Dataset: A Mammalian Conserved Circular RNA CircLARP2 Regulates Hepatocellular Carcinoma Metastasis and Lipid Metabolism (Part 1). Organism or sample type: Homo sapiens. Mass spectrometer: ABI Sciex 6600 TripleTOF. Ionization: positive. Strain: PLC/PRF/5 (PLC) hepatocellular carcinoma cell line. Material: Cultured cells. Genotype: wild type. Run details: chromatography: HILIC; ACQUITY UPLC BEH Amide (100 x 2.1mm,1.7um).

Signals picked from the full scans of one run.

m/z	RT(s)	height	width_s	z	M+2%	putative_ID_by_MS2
393.283	30	2.7e5	3	1	-
485.289	30	2.5e5	3	1	5
226.179	30	2.3e5	3	-	-
398.239	30	2.1e5	2	1	-
244.190	30	1.5e5	3	-	-	C13H26NO3+
265.251	30	1.1e5	5	1	-
321.314	30	1.1e5	3	-	-
310.309	30	1.0e5	4	1	-
421.315	30	7.0e4	3	-	-
173.132	30	5.2e4	3	-	-
211.168	30	4.7e4	3	-	-
247.241	30	4.6e4	3	1	-
208.169	30	4.4e4	4	-	-
193.157	30	4.4e4	4	-	-
507.268	30	4.4e4	4	-	-
198.185	30	3.8e4	4	-	-
175.146	30	3.7e4	3	-	-
227.163	30	3.6e4	3	-	-
191.141	30	3.6e4	3	-	-
366.370	30	3.4e4	4	-	-
685.429	30	3.3e4	4	1	12
133.101	30	2.6e4	4	-	-
502.311	30	2.6e4	3	-	-
163.147	30	2.5e4	3	-	-
312.323	30	2.1e4	4	-	-
341.304	31	1.1e6	3	1	3
280.262	31	4.0e5	4	1	-
256.263	31	3.3e5	4	1	-
359.313	31	2.4e5	3	1	-
267.268	31	1.2e5	7	-	-
331.281	31	9.5e4	4	1	-
352.318	31	7.9e4	3	-	-	C22H42NO2+
263.237	31	6.2e4	4	-	-
381.296	31	5.4e4	3	-	-
354.332	31	4.8e4	5	1	-
217.107	31	4.2e4	4	-	-
172.133	31	3.8e4	4	-	-
155.106	31	3.5e4	4	-	-
109.100	31	3.4e4	4	-	-
209.152	31	3.3e4	4	-	-
319.296	31	2.5e4	5	1	-
313.273	32	6.3e5	3	1	-
355.283	32	3.4e5	2	1	-	C21H39O4+
336.325	32	1.7e5	4	1	-
296.258	32	8.4e4	4	-	-	C18H34NO2+
225.139	32	5.3e4	4	-	-
239.238	32	5.1e4	6	-	-	C16H31O+
373.292	32	4.3e4	2	1	-
200.201	32	3.7e4	3	-	-
301.292	33	3.5e4	4	-	-
482.402	33	2.9e4	4	-	-
294.241	33	2.8e4	4	-	-
327.252	33	2.4e4	3	-	-
355.061	33	1.1e5	4	1	-
300.288	33	8.9e4	3	-	-
254.247	33	8.8e4	3	-	-
120.080	33	6.3e4	2	-	-
180.102	33	4.7e4	2	-	-
278.247	33	4.3e4	3	-	-
288.253	33	2.6e4	3	-	-
468.387	33	2.5e4	3	-	-
251.184	34	5.9e4	3	-	-
387.306	34	5.2e4	3	-	-
295.209	34	3.6e4	3	-	-
237.170	34	3.3e4	2	-	-
556.435	34	3.0e4	3	-	-
309.226	34	2.8e4	3	-	-
512.413	34	2.7e4	2	-	-
808.579	35	6.8e4	3	1	-
792.583	35	6.5e4	3	1	-	PC O-38:6, C46H82NO7P [M+H]+
806.566	35	5.6e4	3	1	-
768.583	35	4.7e4	3	1	-
794.600	35	4.0e4	3	1	-
810.594	35	3.5e4	3	1	-
766.567	35	3.2e4	3	1	-
832.583	35	2.8e4	2	-	-
834.595	35	2.6e4	3	-	-
760.584	35	2.1e6	3	1	8
732.553	35	8.8e5	3	1	11
786.599	35	8.3e5	3	1	16
758.567	35	4.9e5	3	1	-	PC 34:2, C42H80NO8P [M+H]+
784.582	35	1.1e5	3	1	-
718.569	35	9.7e4	3	1	-
744.584	35	8.8e4	3	1	-
782.566	35	8.0e4	3	1	-
730.535	35	4.7e4	3	1	-
770.599	35	3.5e4	3	1	-
814.625	35	3.3e4	3	-	-
812.607	35	2.4e4	3	1	-
756.550	35	2.4e4	3	1	-
717.556	35	2.2e4	4	-	-
706.535	36	8.6e4	3	1	9	C38H76NO8P [M+H]+
184.072	36	7.7e4	3	-	-
704.519	36	4.3e4	3	1	-
678.502	36	2.2e4	3	1	-
720.549	36	2.1e4	3	1	-
330.335	37	6.3e5	3	1	2	C20H44NO2+
358.367	37	1.8e5	4	1	3
290.268	37	1.0e5	3	1	-
356.350	37	9.5e4	13	1	-
374.361	37	3.1e4	6	-	-	C22H48NO3+
485.500	37	3.0e4	3	1	-
302.306	37	1.5e6	6	1	2
346.330	37	6.9e4	3	1	-
316.318	37	2.2e4	7	-	-	C19H42NO2+
302.303	38	1.2e6	4	1	2
362.324	38	7.8e4	3	1	-
288.289	38	2.2e4	3	1	-
312.359	38	2.2e4	3	-	-
274.274	39	3.9e6	3	1	1
318.299	39	3.3e5	3	1	-
703.570	39	1.4e5	3	1	13
701.555	39	2.2e4	5	1	-	C39H77N2O6P [M+H]+
338.340	41	8.9e4	12	1	-
219.173	41	3.3e4	9	1	-
355.061	41	2.9e4	5	1	-
376.260	41	2.2e4	6	-	-
246.242	44	1.9e5	8	1	2	C14H32NO2+
130.064	45	2.4e4	18	1	-
102.054	47	2.2e4	7	-	-
325.247	49	2.6e4	3	1	-
134.080	50	2.5e5	6	1	-	C5H12NO3+
116.070	50	1.8e5	6	1	-
74.059	50	4.4e4	8	1	-
79.021	55	7.9e4	7	1	4
80.049	60	8.2e4	8	1	-
243.086	60	2.6e4	9	-	-	lumichrome, C12H10N4O2 [M+H]+
123.054	60	2.7e6	8	1	-
356.350	65	8.0e4	6	1	-
358.367	66	1.8e5	5	1	-
239.148	66	9.8e4	12	1	3
120.065	66	6.4e4	10	1	-
102.054	66	2.7e4	11	1	-
111.054	67	2.9e4	31	1	-	C5H7N2O+
330.336	68	6.4e5	5	1	2	C20H44NO2+
316.318	70	2.1e4	7	1	-
316.321	71	2.2e4	5	-	-
302.305	72	1.4e6	5	1	2
130.085	72	2.2e5	13	1	1
355.061	72	2.2e4	43	1	-
283.174	74	1.4e5	16	1	3	C12H26O7 [M+H]+
288.288	74	2.1e4	6	1	-
346.329	74	4.2e4	8	1	6
300.199	75	4.8e4	14	1	-	C12H26O7 [M+NH4]+
274.274	76	3.9e6	8	1	1
70.064	76	7.1e4	13	-	-
318.298	79	2.3e5	8	1	3
344.226	82	9.1e4	15	1	-
362.325	82	4.2e4	9	1	4
246.243	84	6.1e5	9	1	1	C14H32NO2+
327.200	84	8.4e4	16	1	-
150.054	88	2.9e4	18	1	-
388.252	90	8.0e4	14	1	4
371.225	91	3.1e4	17	1	3
218.211	94	2.0e5	16	1	1
262.237	97	9.3e4	16	1	2
298.096	97	6.9e5	14	1	4	5'-methylthioadenosine, C11H15N5O3S [M+H]+
136.061	98	7.1e4	14	1	-
432.279	99	4.7e4	14	1	6
290.269	100	1.7e5	12	1	2
144.065	104	3.0e4	14	-	-
476.304	108	3.1e4	12	1	5
170.081	111	1.2e5	28	1	-	pyridoxine, C8H11NO3 [M+H]+
152.070	111	6.0e4	29	-	-	C8H10NO2+
282.279	112	4.6e4	6	1	2	C18H36NO+
202.179	113	4.1e4	9	1	1	4-Hydroxy-1-(2-hydroxyethyl)-2,2,6,6-tetramethylpiperidine, C11H23NO2 [M+H]+
226.179	116	2.9e4	11	1	-	C13H24NO2+
284.330	118	4.4e4	4	1	-
758.568	124	7.9e4	15	1	-	PC 34:2, C42H80NO8P [M+H]+
732.553	125	1.7e5	13	1	11
746.589	125	2.8e4	14	-	-
167.092	128	2.5e4	12	1	-
234.185	130	4.7e4	6	1	-
367.131	131	4.1e4	12	1	6
286.311	134	7.2e4	4	1	2
816.586	137	2.1e4	5	1	-
258.278	137	1.6e5	4	1	1
790.571	138	6.1e4	4	1	-
818.601	138	3.7e4	5	1	-
792.585	139	7.5e4	5	1	-
794.600	139	4.3e4	6	1	-	PC O-38:5, C46H84NO7P [M+H]+
766.570	139	3.6e4	6	1	-
832.580	139	3.5e4	5	1	-	PC 40:7, C48H82NO8P [M+H]+
834.593	139	2.4e4	5	1	-
806.566	140	7.1e4	3	1	-
230.247	141	3.7e5	3	1	1
808.579	141	6.2e4	6	1	-
768.584	141	4.1e4	6	1	-
770.599	141	3.5e4	6	1	-
810.594	141	3.2e4	6	1	-
748.524	141	2.6e4	6	1	-
812.609	141	2.3e4	5	1	-
782.566	142	7.1e4	7	1	-
784.582	142	1.1e5	5	1	-
744.584	142	7.7e4	6	1	-
814.626	142	3.1e4	5	1	14	PC 38:2, C46H88NO8P [M+H]+
786.599	143	7.6e5	5	1	15
716.554	143	3.8e4	5	1	-	PC O-32:2, C40H78NO7P [M+H]+
774.596	144	3.2e4	5	1	14
758.568	144	4.1e5	5	1	-
760.584	145	1.8e6	5	1	9
746.588	145	1.4e5	5	1	11
184.072	145	4.5e4	8	1	2
718.568	146	8.2e4	6	1	-
732.551	146	8.1e5	5	1	10
130.158	146	1.4e5	5	1	-
730.535	146	4.0e4	5	1	-
754.533	146	2.6e4	7	1	-
202.216	147	2.6e4	3	-	-
704.519	148	5.5e4	4	1	-	C38H75NO8P+
706.535	148	1.6e5	4	1	8
678.504	149	3.9e4	3	1	10
136.060	157	1.7e5	8	1	-	C5H6N5+
318.299	157	2.3e4	3	1	-
650.436	158	3.7e4	4	1	7
252.092	161	2.3e4	5	1	5
170.091	161	2.1e4	25	1	4	Histidine methyl ester, C7H11N3O2 [M+H]+
550.348	163	4.5e4	3	1	5
426.356	167	1.1e5	3	1	18	C25H48NO4+
227.124	167	2.8e4	7	-	-
268.103	168	1.7e6	9	1	1
114.065	168	6.1e5	8	1	-	C4H8N3O+
400.339	169	2.5e5	3	1	3	C23H46NO4+
398.324	170	5.1e4	4	1	-	C23H44NO4+
210.133	171	4.5e4	13	-	-
813.678	171	2.3e4	7	1	15	SM 42:2;O2, C47H93N2O6P [M+H]+
372.309	173	1.2e5	4	1	3
729.587	173	5.3e4	4	1	-
731.600	173	2.7e4	4	1	11	SM 36:1;O2, C41H83N2O6P [M+H]+
434.337	173	2.6e4	5	1	-
508.373	174	2.6e4	7	1	-
703.573	175	2.7e6	5	1	8
701.555	175	2.6e5	4	1	-
347.160	175	2.8e4	5	1	-
184.073	175	1.4e5	5	1	-	C5H15NO4P+
689.555	176	1.4e5	4	1	13
309.125	176	2.6e4	6	1	7
675.540	177	2.9e5	4	1	8
506.357	178	3.6e4	5	1	-
344.277	178	2.4e4	5	1	-
466.325	179	4.4e4	3	1	-
480.341	180	1.0e5	5	1	5
164.056	181	5.6e4	15	1	-	C6H6N5O+
568.337	183	1.4e5	3	1	17
550.385	183	3.3e4	3	1	21	LPC 20:1, C28H56NO7P [M+H]+
544.336	184	3.4e4	4	1	-
522.354	186	1.0e6	4	1	18
309.125	187	5.9e4	4	1	5
438.295	187	4.2e4	4	1	5	C21H45NO6P+
520.336	187	5.3e4	4	1	-	C26H51NO7P+
508.335	187	2.6e4	5	1	-
496.337	188	8.6e5	4	1	3	LPC 16:0, C24H50NO7P [M+H]+
494.322	189	2.4e5	4	1	-
526.289	190	3.1e4	3	1	15	LPE 22:6, C27H44NO7P [M+H]+
482.352	191	4.2e4	4	1	4
238.107	191	3.8e4	4	1	-	C12H15NO4 [M+H]+
233.095	191	3.2e4	8	1	5	C9H17N2O3S+
192.101	191	2.5e4	4	1	-
468.306	192	4.6e4	4	1	4	C22H47NO7P+
74.095	193	1.8e5	4	1	-
480.306	193	2.1e4	4	1	-	C23H47NO7P+
651.531	195	3.0e4	5	1	-
627.531	196	3.9e5	4	1	-
625.516	196	2.0e5	4	1	-
629.545	196	1.3e5	4	1	16
599.501	197	7.1e4	3	1	-
601.517	198	6.4e4	4	1	-
603.531	199	2.6e5	4	1	8
575.500	200	6.0e4	4	1	-
577.515	200	4.3e4	5	1	6
158.117	201	2.3e4	4	1	-
277.116	202	3.2e4	4	1	2
247.106	208	4.0e5	3	1	1	N-Acetyltryptophan, C13H14N2O3 [M+H]+
201.101	208	1.3e5	3	1	-
188.070	208	1.0e5	3	-	-
229.097	208	1.0e5	3	1	-
205.097	208	6.6e4	3	1	1
159.091	208	5.0e4	4	1	-
130.065	208	3.1e4	4	1	-
104.106	210	1.8e6	3	1	-
137.045	214	1.2e5	11	-	-
219.079	218	5.3e4	5	-	-	C8H15N2O3S+
275.140	219	6.0e4	6	1	-
566.261	221	2.2e4	4	1	9
254.102	221	3.2e5	4	1	2
208.097	221	1.8e5	4	1	-	C11H14NO3+
210.079	221	1.6e5	3	1	4
205.063	221	9.9e4	4	-	-
332.162	221	9.2e4	5	1	4
224.090	222	3.8e5	3	1	1
178.086	222	3.4e5	3	1	1	C10H12NO2+
136.075	222	3.3e5	3	1	-	C8H10NO+
182.080	222	2.5e5	3	1	-
206.080	222	7.9e4	3	1	-
165.054	222	6.4e4	3	1	-
119.048	222	2.9e4	3	1	-
203.048	222	2.9e4	6	1	-	C7H11N2O3S+
91.054	222	2.4e4	3	1	-
243.133	223	3.1e4	3	-	-	C11H19N2O4+
88.021	232	2.6e4	5	1	7
191.048	232	2.5e5	4	1	4	C6H11N2O3S+
246.169	234	1.3e6	7	1	1
266.137	235	2.1e4	6	1	-	Benzoyl-carnitine, C14H20NO4 [M]+
256.103	238	4.2e4	5	1	2
235.073	239	2.2e4	5	1	5
137.070	240	5.5e4	11	1	-
222.079	241	3.1e4	4	1	4
583.320	241	2.8e4	3	1	5
341.303	241	2.8e4	3	1	-
244.064	241	2.5e4	4	-	-
238.093	242	2.7e4	11	1	-
260.074	242	2.6e4	7	-	-
276.048	242	2.5e4	13	1	7
120.079	248	1.4e6	7	1	-	C8H10N+
103.053	248	1.1e5	7	1	-	C8H7+
173.080	248	5.1e4	5	1	3
232.154	249	3.6e6	5	1	1	C11H22NO4+
166.085	249	7.2e5	7	1	1
149.058	249	3.5e4	6	1	-
244.079	250	9.2e5	5	1	2	C8H15NNaO6+
205.096	250	3.0e5	5	-	-
159.090	250	4.0e4	5	1	-
118.064	250	3.6e4	5	-	-
144.080	250	3.0e4	5	1	-
188.070	250	8.8e5	5	1	1
204.085	250	2.1e5	6	-	-
222.097	250	1.1e5	6	1	3	C8H16NO6+
186.075	250	1.1e5	6	1	-
465.166	250	9.0e4	5	1	6
146.059	250	7.2e4	5	1	-
144.064	250	2.5e4	6	-	-
138.054	251	1.2e5	6	1	1	C7H8NO2+
168.065	251	5.6e4	6	1	28
104.106	252	3.1e5	5	1	-
260.054	253	7.1e5	6	1	6
243.053	253	4.2e4	4	-	-
260.051	253	6.2e5	6	1	7
132.100	253	4.1e5	6	1	1
86.096	253	3.4e5	6	1	-	C5H12N+
281.008	253	1.3e5	4	1	14
241.997	254	1.5e5	6	1	11
580.096	256	7.1e4	4	1	28
619.105	256	2.2e4	3	1	29
546.112	256	2.4e5	3	1	23
411.045	256	2.4e4	5	1	21
715.160	256	2.3e4	3	1	36
377.062	257	1.9e5	4	1	16
475.039	257	1.7e5	4	1	24
742.064	257	2.8e4	3	1	45
768.970	258	5.8e4	3	1	46
670.993	258	4.3e4	3	1	51
840.040	258	2.9e4	3	1	55
573.013	258	2.5e4	3	1	25
437.948	258	2.5e4	5	-	-
176.874	260	2.6e4	11	-	-
234.917	261	2.0e6	5	1	19
238.913	261	2.7e4	5	1	4
234.915	262	2.1e6	7	1	18
332.893	262	1.3e6	5	1	26
626.823	262	8.5e5	5	1	45
136.939	262	8.1e5	6	1	13
528.845	262	7.5e5	5	1	40
430.870	262	2.0e5	5	1	33
630.820	262	7.8e4	5	1	14
724.798	262	6.2e4	5	1	64
532.841	262	4.7e4	5	1	12
822.774	262	4.5e4	5	1	71
920.749	262	3.0e4	5	1	72
336.889	262	2.9e4	6	1	7
697.895	263	2.1e5	4	1	53
701.890	263	2.5e4	3	1	19
795.869	263	2.2e4	4	1	64
403.966	264	3.5e5	3	1	27
305.989	264	3.1e5	3	1	18
599.918	264	1.8e5	4	1	38
501.942	264	6.6e4	4	1	32
208.013	264	7.6e5	4	1	12
475.038	264	1.7e5	3	1	28
768.968	264	9.7e4	3	1	51
670.992	264	7.1e4	3	1	48
840.040	264	4.8e4	3	-	-
573.012	264	4.0e4	3	1	-
742.063	264	3.4e4	3	-	-
842.039	264	2.6e4	3	-	-
156.041	265	7.6e5	6	1	6
377.063	265	2.4e5	3	1	20
911.112	265	2.8e4	2	-	-
644.088	265	2.8e4	3	1	42
813.136	265	2.6e4	4	1	54
982.188	265	2.1e4	2	-	-
546.112	266	1.9e5	3	1	28
547.111	266	4.2e4	5	-	-
715.161	266	2.9e4	3	-	-
884.211	266	2.2e4	3	-	-
118.085	266	1.9e5	5	1	-
273.121	267	4.3e5	5	1	6
86.096	267	3.0e5	6	1	-
132.101	267	2.7e5	6	1	1
306.212	268	2.9e4	5	1	-
278.063	269	3.1e4	11	-	-
